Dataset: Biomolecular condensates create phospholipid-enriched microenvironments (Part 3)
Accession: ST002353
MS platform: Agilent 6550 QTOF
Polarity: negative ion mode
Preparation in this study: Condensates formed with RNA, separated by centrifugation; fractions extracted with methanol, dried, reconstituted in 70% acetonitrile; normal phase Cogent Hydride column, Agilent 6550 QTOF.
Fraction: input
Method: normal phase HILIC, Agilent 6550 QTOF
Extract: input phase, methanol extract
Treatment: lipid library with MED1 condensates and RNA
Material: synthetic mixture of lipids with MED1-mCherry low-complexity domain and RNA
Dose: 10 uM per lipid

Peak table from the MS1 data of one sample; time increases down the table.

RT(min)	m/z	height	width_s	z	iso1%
10.04	467.017	1.2e4	7	-	-
10.04	277.180	1.1e4	7	-	-
10.04	269.001	1.1e4	4	-	-
10.04	99.009	1.1e4	5	-	-
10.04	325.185	1.1e4	5	-	-
10.04	355.004	1.0e4	6	-	-
10.04	429.004	9.9e3	4	-	-
10.06	406.026	2.8e4	17	-	-
10.06	447.029	2.6e4	14	-	-
10.06	174.041	2.6e4	14	-	-
10.06	288.951	2.5e4	11	-	-
10.06	161.021	2.0e4	16	-	-
10.06	116.036	1.9e4	8	-	-
10.06	311.003	1.9e4	11	-	-
10.06	349.003	1.8e4	13	-	-
10.06	361.041	1.7e4	8	-	-
10.06	465.030	1.6e4	6	-	-
10.06	386.049	1.6e4	7	-	-
10.06	118.994	1.5e4	10	-	-
10.06	309.006	1.5e4	10	-	-
10.06	365.065	1.3e4	7	-	-
10.06	251.129	1.3e4	7	-	-
10.06	117.927	1.1e4	4	-	-
10.06	469.013	1.1e4	5	-	-
10.06	451.018	1.0e4	6	-	-
10.06	616.057	1.0e4	5	-	-
10.06	441.006	1.0e4	5	-	-
10.06	507.028	1.0e4	5	-	-
10.06	329.058	9.9e3	4	-	-
10.06	435.082	9.0e3	4	-	-
10.06	181.026	9.0e3	4	-	-
10.06	453.008	8.9e3	4	-	-
10.07	169.017	3.5e4	151	-	-
10.07	154.948	2.5e4	17	-	-
10.07	190.035	2.3e4	13	-	-
10.07	327.080	1.8e4	7	-	-
10.07	254.919	1.8e4	8	-	-
10.07	143.082	1.7e4	9	-	-
10.07	194.990	1.7e4	12	-	-
10.07	276.999	1.5e4	10	-	-
10.07	171.139	1.5e4	10	-	-
10.07	468.016	1.4e4	9	-	-
10.07	61.988	1.4e4	8	-	-
10.07	285.003	1.3e4	8	-	-
10.07	708.084	1.3e4	7	-	-
10.07	202.998	1.1e4	4	-	-
10.09	323.022	3.2e4	17	-	-
10.09	433.013	2.6e4	16	1	42
10.09	218.079	1.5e4	9	-	-
10.09	173.958	1.5e4	10	-	-
10.09	192.992	1.1e4	7	-	-
10.11	341.004	3.5e4	18	-	-
10.11	293.891	2.9e4	13	-	-
10.11	379.252	2.7e4	15	-	-
10.11	294.890	2.5e4	11	-	-
10.11	241.217	2.1e4	13	-	-
10.11	328.995	2.1e4	15	-	-
10.11	418.029	2.1e4	15	-	-
10.11	132.030	2.0e4	12	-	-
10.11	156.004	2.0e4	12	-	-
10.11	247.941	1.9e4	11	-	-
10.11	193.087	1.8e4	13	-	-
10.11	157.000	1.6e4	12	-	-
10.11	270.989	1.5e4	6	-	-
10.12	252.915	3.1e4	19	-	-
10.12	170.082	2.8e4	13	-	-
10.12	195.906	2.6e4	15	-	-
10.12	94.981	2.3e4	19	-	-
10.12	311.901	2.2e4	9	-	-
10.12	351.221	2.1e4	14	-	-
10.12	352.215	2.1e4	12	-	-
10.12	342.006	2.0e4	13	-	-
10.12	170.993	1.9e4	15	-	-
10.12	352.999	1.8e4	14	-	-
10.12	312.900	1.7e4	9	-	-
10.12	175.938	1.6e4	9	-	-
10.12	143.108	1.5e4	10	-	-
10.14	94.994	2.4e4	17	-	-
10.16	242.988	1.9e4	14	-	-
10.21	786.416	2.1e4	4	-	-
10.26	171.075	3.0e4	5	-	-
10.47	412.965	3.7e4	19	-	-
10.47	417.965	3.0e4	15	-	-
10.87	203.104	3.3e4	15	-	-
11.07	320.881	2.5e4	9	-	-
11.08	244.954	2.7e4	7	-	-
11.10	424.854	2.5e4	11	-	-
11.12	482.825	2.9e4	15	-	-
11.12	264.908	2.1e4	10	-	-
11.15	285.914	3.5e4	19	-	-
11.16	283.918	3.4e4	21	-	-
11.16	480.830	2.2e4	8	-	-
11.16	226.944	2.1e4	12	-	-
11.21	96.976	2.6e4	29	-	-
11.23	224.948	2.8e4	20	-	-
11.23	236.916	1.9e4	10	-	-
11.28	174.954	2.9e4	38	-	-
11.36	233.155	3.7e4	161	-	-
11.40	85.008	3.1e4	29	-	-
11.40	222.952	2.4e4	23	-	-
